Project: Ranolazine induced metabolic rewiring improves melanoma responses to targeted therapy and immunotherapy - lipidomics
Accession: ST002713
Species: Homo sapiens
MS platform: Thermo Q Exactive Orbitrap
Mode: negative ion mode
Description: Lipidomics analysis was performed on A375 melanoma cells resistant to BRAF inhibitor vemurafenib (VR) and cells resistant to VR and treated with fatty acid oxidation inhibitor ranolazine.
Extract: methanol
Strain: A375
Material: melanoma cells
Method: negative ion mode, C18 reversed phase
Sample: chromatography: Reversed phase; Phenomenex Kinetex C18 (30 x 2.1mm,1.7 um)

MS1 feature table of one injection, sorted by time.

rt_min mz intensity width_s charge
1.52 207.123 3.6e4 1 -
1.52 287.995 2.2e4 4 -
1.52 231.978 1.5e4 3 -
1.52 157.097 1.1e4 9 -
1.52 221.067 1.0e4 5 -
1.52 139.087 1.0e4 9 -
1.52 593.122 8.6e3 4 -
1.52 455.266 8.3e3 6 -
1.52 259.083 7.9e3 16 -
1.52 166.050 7.3e3 4 -
1.53 292.026 3.1e4 2 -
1.53 141.055 1.6e4 13 -
1.53 237.974 1.1e4 24 -
1.53 152.034 9.5e3 45 -
1.53 130.086 7.5e3 11 -
1.53 161.035 7.1e3 4 -
1.54 136.039 7.8e3 10 -
1.54 286.211 7.6e3 4 -
1.54 191.107 2.6e4 41 -
1.54 297.280 9.3e3 15 -
1.54 445.208 8.8e3 3 -
1.54 167.143 8.2e3 16 -
1.54 461.276 8.2e3 3 -
1.54 174.933 8.0e3 4 -
1.54 132.922 6.4e3 6 -
1.55 241.181 1.3e5 46 -
1.55 287.223 1.9e4 50 -
1.55 277.181 1.1e4 12 -
1.55 369.925 8.9e3 7 -
1.55 212.129 7.9e3 4 -
1.55 299.114 7.7e3 7 -
1.55 405.213 6.6e3 4 -
1.56 239.165 2.1e4 89 -
1.56 351.120 1.7e4 10 -
1.56 141.054 1.4e4 5 -
1.56 317.125 9.5e3 8 -
1.56 521.182 9.0e3 2 -
1.56 281.140 8.9e3 12 -
1.56 339.120 1.6e4 11 -
1.56 215.051 8.7e3 3 -
1.56 267.160 8.0e3 6 -
1.56 355.213 6.6e3 6 -
1.56 142.924 6.2e3 3 -
1.57 242.184 2.2e4 35 -
1.57 182.921 8.5e3 15 -
1.57 251.165 7.9e3 6 -
1.58 500.658 5.9e4 4 2
1.58 339.182 8.6e3 14 -
1.58 525.159 8.5e3 3 -
1.58 234.971 1.5e4 6 -
1.58 395.244 1.5e4 8 -
1.58 251.129 7.8e3 2 -
1.59 161.913 5.0e4 100 -
1.59 255.247 1.9e4 49 -
1.59 327.255 9.2e3 3 -
1.59 531.281 7.8e3 6 -
1.60 525.250 5.7e4 15 1
1.60 267.124 9.3e3 34 -
1.60 357.156 9.1e3 28 -
1.60 445.281 8.7e3 7 -
1.60 473.218 8.6e3 7 -
1.60 180.066 7.8e3 6 -
1.60 401.302 6.0e4 14 1
1.60 537.666 2.1e4 4 -
1.60 371.244 1.6e4 43 -
1.60 392.977 1.6e4 2 -
1.60 442.994 1.5e4 2 -
1.60 506.990 1.5e4 4 -
1.60 327.266 1.2e4 3 -
1.60 249.150 1.1e4 12 -
1.60 503.287 9.0e3 9 -
1.60 385.224 8.7e3 16 -
1.60 209.082 6.9e3 4 -
1.60 176.949 5.9e3 3 -
1.61 534.985 1.3e4 3 -
1.61 209.154 9.7e3 38 -
1.61 127.075 7.3e3 4 -
1.61 216.992 6.1e3 3 -
1.62 147.019 6.9e3 2 -
1.62 179.082 6.9e3 3 -
1.62 305.161 6.6e3 5 -
1.62 141.054 1.3e4 8 -
1.62 243.087 1.0e4 28 -
1.62 311.187 7.6e3 5 -
1.62 282.244 6.9e3 3 -
1.63 307.078 1.5e4 15 -
1.63 223.145 6.5e3 4 -
1.64 513.666 4.0e4 6 2
1.64 351.218 9.2e3 5 -
1.64 281.176 7.7e3 3 -
1.64 245.904 6.8e3 4 -
1.65 255.222 2.0e4 35 -
1.65 350.126 1.3e4 8 -
1.65 521.182 4.3e4 4 1
1.65 404.151 3.0e4 6 -
1.65 232.062 8.7e3 8 -
1.65 198.864 8.7e3 5 -
1.65 503.250 7.9e3 4 -
1.65 238.948 7.7e3 3 -
1.65 370.923 6.7e3 3 -
1.66 228.979 2.2e4 76 -
1.66 251.060 1.0e4 19 -
1.66 369.192 1.0e4 3 -
1.66 221.082 1.0e4 54 -
1.66 389.219 8.5e3 3 -
1.67 309.154 1.7e4 10 -
1.67 719.345 1.5e4 8 -
1.67 269.103 1.3e4 52 -
1.67 312.227 1.2e4 28 -
1.67 329.197 1.2e4 22 -
1.67 153.066 1.2e4 6 -
1.67 471.297 1.0e4 6 -
1.67 151.075 1.0e4 24 -
1.67 429.250 1.0e4 28 -
1.68 194.082 5.2e4 17 -
1.68 390.295 4.0e4 14 -
1.68 309.207 1.9e4 26 -
1.68 507.666 1.5e4 5 -
1.68 385.296 1.3e4 25 -
1.68 517.265 1.2e4 16 -
1.68 575.039 9.5e3 2 -
1.69 492.058 9.9e4 3 1
1.69 606.002 7.1e4 3 1
1.69 381.047 6.0e4 3 -
1.69 538.673 5.3e4 3 2
1.69 570.069 3.8e4 3 -
1.69 977.138 2.2e4 2 -
1.69 209.118 1.4e4 66 -
1.69 139.039 1.3e4 55 -
1.69 289.087 1.3e4 10 -
1.69 471.260 1.1e4 36 -
1.69 572.066 1.0e4 2 -
1.69 207.102 9.6e3 5 -
1.70 235.978 6.8e4 2 -
1.70 510.048 3.2e4 3 -
1.70 225.149 3.1e4 63 -
1.70 646.055 2.9e4 3 -
1.70 573.043 2.5e4 3 -
1.70 329.234 2.4e4 76 -
1.70 572.098 2.3e4 3 -
1.70 587.991 2.1e4 3 -
1.70 383.044 1.8e4 2 -
1.70 665.027 1.6e4 3 -
1.70 586.043 1.6e4 3 -
1.70 343.140 1.4e4 7 -
1.70 380.041 1.4e4 3 -
1.70 345.229 1.2e4 47 -
1.70 345.192 1.1e4 25 -
1.70 163.076 1.0e4 57 -
1.70 163.087 9.8e3 5 -
1.70 230.977 9.2e3 12 -
1.70 314.198 8.1e3 4 -
1.70 417.323 1.3e5 14 1
1.70 489.250 1.5e4 10 -
1.70 487.255 1.3e4 21 -
1.70 299.027 1.3e4 3 -
1.70 235.134 1.2e4 91 -
1.70 457.281 1.2e4 15 -
1.70 397.260 1.1e4 5 -
1.70 405.213 1.1e4 5 -
1.70 142.050 9.8e3 8 -
1.70 325.166 9.7e3 35 -
1.70 253.108 9.6e3 14 -
1.70 237.950 9.6e3 24 -
1.70 531.281 9.4e3 6 -
1.70 413.255 8.7e3 4 -
1.70 231.944 8.5e3 8 -
1.71 243.197 2.7e4 38 -
1.71 501.271 1.2e4 22 -
1.71 361.187 1.0e4 33 -
1.71 355.213 9.7e3 5 -
1.71 533.297 9.2e3 16 -
1.72 389.255 1.6e4 13 -
1.72 433.245 1.2e4 11 -
1.72 517.302 1.1e4 21 -
1.72 232.975 8.2e3 6 -
1.72 283.248 9.7e3 53 -
1.72 167.107 8.7e3 4 -
1.73 267.124 1.1e4 3 -
1.73 431.302 7.8e3 8 -
1.74 255.215 8.0e3 5 -
1.74 471.297 1.1e4 2 -
1.74 342.229 1.1e4 7 -
1.74 235.964 9.2e3 3 -
1.74 127.039 8.9e3 3 -
1.75 501.666 1.2e5 3 2
1.75 277.184 1.5e4 11 -
1.75 299.114 1.4e4 16 -
1.75 494.253 9.2e3 4 -
1.75 431.192 8.5e3 3 -
1.75 348.276 8.2e3 3 -
1.76 235.969 2.1e4 6 -
1.76 642.329 1.9e4 3 -
1.76 307.192 1.5e4 9 -
1.76 149.060 1.4e4 117 -
1.76 367.046 1.3e4 2 -
1.76 216.998 1.2e4 3 -
1.76 569.274 1.0e4 6 -
1.76 148.969 9.8e3 3 -
1.77 515.286 1.0e4 19 -
